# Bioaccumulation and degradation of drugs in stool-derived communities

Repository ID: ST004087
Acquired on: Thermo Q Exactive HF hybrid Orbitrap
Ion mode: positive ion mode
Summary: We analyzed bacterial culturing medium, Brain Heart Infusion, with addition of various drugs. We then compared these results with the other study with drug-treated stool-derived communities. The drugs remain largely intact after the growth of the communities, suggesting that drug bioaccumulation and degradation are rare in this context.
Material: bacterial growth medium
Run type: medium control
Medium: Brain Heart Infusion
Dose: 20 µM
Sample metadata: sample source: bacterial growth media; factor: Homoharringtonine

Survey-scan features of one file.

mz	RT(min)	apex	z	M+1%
326.1711	1.92	3.4e5	-	-
330.0852	1.92	3.4e5	-	-
232.1543	1.92	2.6e6	1	10
134.0714	1.92	1.9e6	-	-
505.2294	1.92	1.8e6	1	27
120.0809	1.92	1.8e6	1	14
169.2571	1.92	1.2e6	-	-
455.3229	1.92	9.3e5	1	24
68.1300	1.92	7.9e5	-	-
542.2827	1.92	7.0e5	1	25
66.1159	1.92	6.7e5	-	-
501.2715	1.92	6.0e5	-	-
266.1864	1.92	6.0e5	-	-
590.2842	1.92	5.8e5	-	-
239.1501	1.92	4.4e5	-	-
586.3812	1.92	4.3e5	-	-
512.2872	1.92	4.0e5	-	-
337.2234	1.92	4.0e5	-	-
335.1714	1.92	3.5e5	-	-
431.2652	1.92	3.4e5	-	-
84.1263	1.92	3.3e5	-	-
365.1820	1.93	3.8e6	1	16
153.0407	1.93	2.1e6	-	-
507.2818	1.93	1.5e6	1	23
287.1713	1.93	8.9e5	-	-
203.0485	1.93	8.8e5	-	-
398.2399	1.93	8.1e5	-	-
133.0721	1.93	6.8e5	-	-
110.0603	1.93	6.3e5	-	-
188.1393	1.93	6.2e5	-	-
275.1391	1.93	5.5e5	-	-
413.2396	1.93	5.0e5	-	-
202.1802	1.93	4.4e5	-	-
590.3296	1.93	4.4e5	-	-
225.1597	1.93	4.4e5	-	-
372.2127	1.93	4.2e5	-	-
251.1382	1.93	4.1e5	-	-
222.1713	1.94	3.3e6	1	13
479.2616	1.94	1.0e6	-	-
378.2393	1.94	7.6e5	-	-
568.2982	1.94	6.6e5	1	30
60.0580	1.94	6.6e5	-	-
511.1486	1.94	5.4e5	-	-
701.3872	1.94	5.2e5	-	-
141.0659	1.94	5.0e5	-	-
370.0697	1.94	4.5e5	-	-
91.0546	1.94	4.1e5	-	-
554.2131	1.94	3.8e5	-	-
138.0914	1.95	4.5e6	1	9
473.2763	1.95	3.5e6	1	31
205.0642	1.95	2.0e6	-	-
60.0643	1.95	1.8e6	-	-
427.2188	1.95	1.8e6	1	19
128.1071	1.95	1.5e6	-	-
324.0642	1.95	1.4e6	1	13
270.1449	1.95	1.0e6	-	-
329.0430	1.95	8.0e5	-	-
366.2021	1.95	7.8e5	-	-
573.3032	1.95	6.6e5	-	-
230.1156	1.95	6.6e5	-	-
211.1077	1.95	6.2e5	-	-
146.1288	1.95	5.2e5	-	-
641.3290	1.95	5.0e5	1	35
115.0868	1.95	4.8e5	-	-
251.1005	1.95	4.2e5	-	-
406.1973	1.95	4.1e5	-	-
259.1442	1.95	4.1e5	-	-
216.1231	1.95	4.0e5	-	-
322.1873	1.95	3.8e5	-	-
234.1335	1.95	3.8e5	-	-
103.0545	1.95	3.5e5	-	-
303.1703	1.95	2.4e6	1	19
264.1344	1.95	1.7e6	1	16
262.0976	1.95	1.7e6	-	-
221.1033	1.95	1.5e6	-	-
206.0846	1.95	1.4e6	-	-
479.2115	1.95	1.1e6	1	26
231.1339	1.95	1.0e6	-	-
223.1442	1.95	8.2e5	-	-
586.3598	1.95	3.9e5	-	-
330.1812	1.95	3.7e5	-	-
449.2008	1.95	3.5e5	-	-
588.3758	1.95	3.5e5	-	-
125.0711	1.96	4.2e6	1	8
544.2404	1.96	2.5e6	1	30
190.1074	1.96	2.1e6	1	8
242.1862	1.96	1.5e6	-	-
392.2545	1.96	1.4e6	1	29
604.3342	1.96	1.3e6	1	33
475.2926	1.96	1.3e6	1	31
295.1290	1.96	1.3e6	-	-
151.0866	1.96	1.2e6	-	-
239.1389	1.96	9.3e5	-	-
245.1284	1.96	7.0e5	-	-
574.2867	1.96	6.6e5	-	-
443.3233	1.96	5.9e5	-	-
193.0972	1.96	5.7e5	-	-
230.1863	1.96	5.6e5	-	-
248.1394	1.96	5.5e5	-	-
246.1336	1.96	4.4e5	-	-
339.1665	1.96	4.3e5	-	-
400.2555	1.96	4.0e5	-	-
428.2501	1.96	4.0e5	-	-
275.1601	1.96	4.0e5	-	-
342.1810	1.96	3.8e5	-	-
206.1025	1.96	3.6e5	-	-
188.0706	1.96	3.5e5	-	-
374.1824	1.96	3.4e5	-	-
90.0917	1.97	3.7e6	-	-
203.1026	1.97	2.2e6	1	10
172.1080	1.97	2.1e6	-	-
175.0866	1.97	2.0e6	-	-
552.3757	1.97	1.2e6	1	45
572.3654	1.97	9.4e5	-	-
184.0968	1.97	7.2e5	-	-
318.2177	1.97	6.0e5	-	-
114.0552	1.97	5.9e5	-	-
160.1332	1.97	5.7e5	-	-
150.0663	1.97	4.2e5	-	-
265.1182	1.97	3.5e5	-	-
239.1754	1.97	2.1e6	1	17
313.1547	1.97	1.4e6	1	19
283.1288	1.97	6.8e5	-	-
259.1035	1.97	5.8e5	-	-
84.0560	1.97	4.6e5	-	-
402.3076	1.98	2.4e6	1	22
211.1191	1.98	1.4e6	-	-
298.1146	1.98	1.0e6	-	-
147.0552	1.98	1.0e6	-	-
117.1025	1.98	9.1e5	-	-
138.1027	1.98	7.8e5	-	-
177.1386	1.98	5.3e5	-	-
208.1556	1.98	4.8e5	-	-
390.1761	1.98	4.4e5	-	-
75.0688	1.98	4.1e5	-	-
184.0829	1.98	3.5e5	-	-
218.0925	1.98	3.3e5	-	-
285.1345	1.99	4.2e6	1	17
303.1339	1.99	1.2e6	-	-
280.9956	1.99	3.9e5	-	-
169.0972	1.99	3.5e6	1	10
62.7879	1.99	2.2e6	-	-
200.0918	1.99	2.1e6	-	-
109.0763	1.99	1.5e6	-	-
473.3448	1.99	7.7e5	-	-
213.1598	1.99	5.3e5	-	-
273.1323	1.99	5.3e5	-	-
252.2698	1.99	4.3e5	-	-
231.1450	1.99	4.0e5	-	-
746.4197	2.00	3.5e6	1	46
62.7869	2.00	3.2e6	-	-
252.1475	2.00	3.0e6	-	-
131.0947	2.00	2.9e6	-	-
441.3073	2.00	2.3e6	1	20
370.2085	2.00	2.1e6	1	22
169.0608	2.00	1.9e6	-	-
594.3975	2.00	1.8e6	1	25
231.1127	2.00	1.7e6	-	-
186.0873	2.00	1.7e6	-	-
299.1965	2.00	1.2e6	-	-
333.1809	2.00	1.2e6	-	-
252.1696	2.00	1.1e6	-	-
100.0509	2.00	1.0e6	-	-
110.0715	2.00	1.0e6	-	-
625.3668	2.00	8.9e5	-	-
351.0752	2.00	8.5e5	-	-
626.3682	2.00	8.1e5	-	-
219.1240	2.00	5.2e5	-	-
189.1022	2.00	5.2e5	-	-
184.1444	2.00	5.1e5	-	-
85.0845	2.00	4.9e5	-	-
501.2933	2.00	4.8e5	-	-
291.1161	2.00	4.8e5	-	-
137.1414	2.00	4.7e5	-	-
81.0452	2.00	4.6e5	-	-
63.0378	2.00	4.5e5	-	-
223.1554	2.00	4.1e5	-	-
279.1594	2.00	3.6e5	-	-
172.0716	2.00	3.4e5	-	-
413.2031	2.00	3.3e5	-	-
60.0449	2.01	3.4e6	-	-
264.1707	2.01	2.7e6	1	12
518.2587	2.01	1.7e6	1	21
196.0969	2.01	1.1e6	-	-
273.1599	2.01	1.1e6	-	-
215.0485	2.01	9.9e5	-	-
221.0921	2.01	8.6e5	-	-
671.4126	2.01	8.3e5	1	44
99.0556	2.01	7.9e5	-	-
534.2327	2.01	6.2e5	-	-
362.2105	2.01	5.8e5	-	-
198.1602	2.01	5.6e5	-	-
271.1441	2.01	5.2e5	-	-
550.1964	2.01	4.9e5	-	-
144.1019	2.01	4.8e5	-	-
871.4921	2.01	4.7e5	-	-
215.1025	2.01	4.6e5	-	-
124.0672	2.01	4.5e5	-	-
283.1652	2.01	4.3e5	-	-
390.2236	2.01	4.2e5	-	-
314.1473	2.01	4.0e5	-	-
301.1662	2.01	4.0e5	-	-
273.1242	2.01	3.8e5	-	-
838.4443	2.01	3.7e5	-	-
199.1191	2.01	3.5e5	-	-
247.1190	2.01	1.5e6	-	-
241.1546	2.01	7.4e5	-	-
588.4331	2.01	6.4e5	-	-
221.1286	2.01	6.1e5	-	-
116.1072	2.01	5.9e5	-	-
429.3072	2.01	5.6e5	-	-
572.3445	2.01	5.4e5	-	-
473.2959	2.01	4.5e5	-	-
139.0866	2.02	4.6e6	1	9
740.4555	2.02	3.5e6	1	36
200.1030	2.02	2.4e6	-	-
627.3169	2.02	1.2e6	1	28
554.3301	2.02	1.0e6	1	23
607.3205	2.02	9.2e5	-	-
310.1875	2.02	7.2e5	-	-
217.1296	2.02	6.0e5	-	-
223.0938	2.03	3.9e6	-	-
419.2150	2.03	2.5e6	1	16
239.1391	2.03	1.3e6	-	-
163.1230	2.03	1.2e6	-	-
366.2248	2.03	5.2e5	-	-
453.2819	2.03	4.7e5	-	-
165.1135	2.03	4.0e5	-	-
216.0980	2.03	2.4e6	1	8
131.1180	2.03	1.7e6	-	-
61.2958	2.03	1.7e6	-	-
362.1935	2.03	1.1e6	1	20
328.1658	2.03	9.8e5	1	29
345.1109	2.03	7.6e5	-	-
267.1687	2.03	4.9e5	-	-
113.0478	2.03	4.9e5	-	-
152.0707	2.03	4.8e5	-	-
240.1018	2.03	4.4e5	-	-
199.0714	2.03	4.1e5	-	-
322.7102	2.03	3.6e5	-	-
489.3649	2.04	3.4e6	1	28
303.2391	2.04	2.5e6	1	13
452.2506	2.04	1.8e6	1	31
228.1706	2.04	1.4e6	-	-
61.2968	2.04	1.3e6	-	-
374.1711	2.04	1.3e6	1	19
531.3291	2.04	9.9e5	-	-
246.1835	2.04	9.8e5	-	-
327.2390	2.04	8.5e5	-	-
561.3136	2.04	7.9e5	1	34
166.1339	2.04	7.5e5	-	-
491.2865	2.04	6.2e5	1	51
644.4128	2.04	6.2e5	1	46
319.1846	2.04	5.7e5	-	-
137.0710	2.04	5.6e5	-	-
717.4554	2.04	5.5e5	-	-
60.0579	2.04	4.7e5	-	-
259.1290	2.04	4.3e5	-	-
692.3979	2.04	4.1e5	-	-
118.3172	2.04	3.5e5	-	-
98.0604	2.04	3.3e5	-	-
102.1280	2.05	3.8e6	-	-
540.3758	2.05	8.9e5	1	46
332.2081	2.05	6.9e5	-	-
101.0712	2.05	6.2e5	-	-
251.1139	2.05	3.8e5	-	-
228.1231	2.05	3.7e5	-	-
244.0968	2.05	3.6e5	-	-
434.2768	2.05	3.4e5	-	-
445.2447	2.06	1.5e6	2	60
126.0775	2.06	4.4e5	-	-
417.2494	2.06	3.8e5	-	-
378.2389	2.06	3.2e6	1	20
498.3287	2.06	1.9e6	1	24
249.0906	2.06	1.4e6	-	-
401.2759	2.06	1.1e6	-	-
496.3232	2.06	9.5e5	-	-
228.0978	2.06	6.6e5	1	25
348.1555	2.06	6.3e5	-	-
523.3604	2.06	5.8e5	-	-
225.1596	2.06	4.5e5	-	-
538.3604	2.06	3.9e5	-	-
98.8298	2.06	3.3e5	-	-
211.1441	2.07	2.6e6	1	14
268.1292	2.07	2.2e6	1	11
213.1234	2.07	1.2e6	-	-
151.0866	2.07	1.2e6	-	-
359.2078	2.07	7.5e5	-	-
392.1816	2.07	6.5e5	-	-
233.0590	2.07	6.2e5	-	-
324.1454	2.07	5.5e5	-	-
435.2603	2.07	5.3e5	-	-
301.2486	2.07	4.9e5	-	-
678.4192	2.07	4.7e5	-	-
157.0972	2.07	4.4e5	-	-
684.3714	2.07	4.1e5	-	-
316.1869	2.07	3.3e5	-	-
171.1128	2.08	3.0e6	-	-
140.0706	2.08	2.4e6	-	-
113.0712	2.08	1.8e6	-	-
282.1924	2.08	1.1e6	-	-
155.1179	2.08	1.0e6	-	-
154.1087	2.08	7.6e5	-	-
314.0918	2.08	3.5e6	1	12
377.1456	2.08	2.2e6	1	19
210.1126	2.08	1.6e6	-	-
174.1238	2.08	1.3e6	-	-
239.0849	2.08	1.2e6	-	-
232.1182	2.08	1.1e6	-	-
238.1187	2.08	8.4e5	-	-
106.0865	2.08	8.4e5	-	-
415.2917	2.08	7.8e5	-	-
270.2176	2.08	7.7e5	-	-
532.3132	2.08	7.3e5	-	-
285.1553	2.08	6.5e5	-	-
708.4294	2.08	6.4e5	-	-
158.0812	2.08	5.5e5	-	-
273.1445	2.08	4.7e5	-	-
408.2494	2.08	4.3e5	-	-
126.0915	2.08	3.9e5	-	-
150.0663	2.08	3.8e5	-	-
355.1867	2.08	3.5e5	-	-
273.1268	2.09	2.2e6	1	15
319.1654	2.09	1.3e6	-	-
172.0968	2.09	8.9e5	-	-
143.1179	2.09	8.0e5	-	-
414.2235	2.09	6.1e5	-	-
172.1080	2.09	5.4e5	-	-
388.2921	2.10	1.4e6	1	17
252.1821	2.10	1.1e6	-	-
176.1282	2.10	9.7e5	-	-
147.0765	2.10	6.9e5	-	-
337.2234	2.10	6.6e5	-	-
226.1549	2.10	5.8e5	-	-
241.1547	2.11	4.5e6	1	14
132.1132	2.11	4.1e6	-	-
199.1442	2.11	1.1e6	-	-
159.1128	2.11	9.6e5	-	-
215.1392	2.11	9.5e5	-	-
154.0975	2.11	4.9e5	-	-
280.1660	2.11	4.8e5	-	-
485.3448	2.11	3.4e6	1	20
564.3508	2.11	2.9e6	1	23
110.0715	2.11	2.6e6	-	-
60.0449	2.11	2.4e6	-	-
82.0536	2.11	1.2e6	-	-
576.3497	2.11	1.2e6	-	-
739.4140	2.11	8.4e5	-	-
449.2742	2.11	8.3e5	-	-
465.2477	2.11	5.7e5	-	-
128.0707	2.11	4.9e5	-	-
202.1227	2.11	4.3e5	-	-
217.1080	2.11	3.8e5	-	-
407.2388	2.12	3.1e6	1	19
503.2000	2.12	2.3e6	1	27
234.1118	2.12	1.8e6	-	-
562.3349	2.12	1.6e6	1	29
256.2021	2.12	1.3e6	-	-
673.3191	2.12	9.8e5	1	54
213.0873	2.12	9.5e5	-	-
218.1387	2.12	7.6e5	-	-
447.2605	2.12	6.1e5	-	-
69.7058	2.12	4.8e5	-	-
400.2919	2.12	4.8e5	-	-
249.1602	2.12	4.7e5	-	-
154.0743	2.12	4.4e5	-	-
134.1177	2.12	4.1e5	-	-
70.0659	2.12	3.6e5	-	-
269.0882	2.13	3.9e6	1	10
231.1164	2.13	2.7e6	-	-
238.1915	2.13	2.7e6	-	-
443.2501	2.13	1.3e6	-	-
271.1648	2.13	1.2e6	-	-
282.1924	2.13	1.2e6	-	-
150.0775	2.13	9.9e5	-	-
69.7046	2.13	6.8e5	-	-
247.1289	2.13	6.5e5	-	-
205.0969	2.13	4.2e5	-	-
385.2084	2.13	4.2e5	-	-
156.8352	2.13	3.5e5	-	-
456.2453	2.13	3.4e5	-	-
287.1712	2.13	9.3e5	-	-
233.1033	2.13	7.9e5	-	-
790.4129	2.13	7.8e5	1	69
350.2071	2.13	7.2e5	-	-
226.1185	2.13	5.3e5	-	-
394.2337	2.13	4.6e5	-	-
538.2741	2.13	4.6e5	-	-
282.1814	2.13	4.2e5	-	-
267.1339	2.13	3.6e5	-	-
140.0898	2.14	4.2e6	-	-
304.1767	2.14	3.8e6	-	-
357.2285	2.14	3.7e6	1	26
83.0496	2.14	3.1e6	-	-
195.1606	2.14	2.9e6	-	-
324.1456	2.14	2.7e6	1	17
169.0971	2.14	2.6e6	-	-
207.1130	2.14	1.1e6	-	-
694.4139	2.14	8.8e5	1	51
544.3133	2.14	6.9e5	-	-
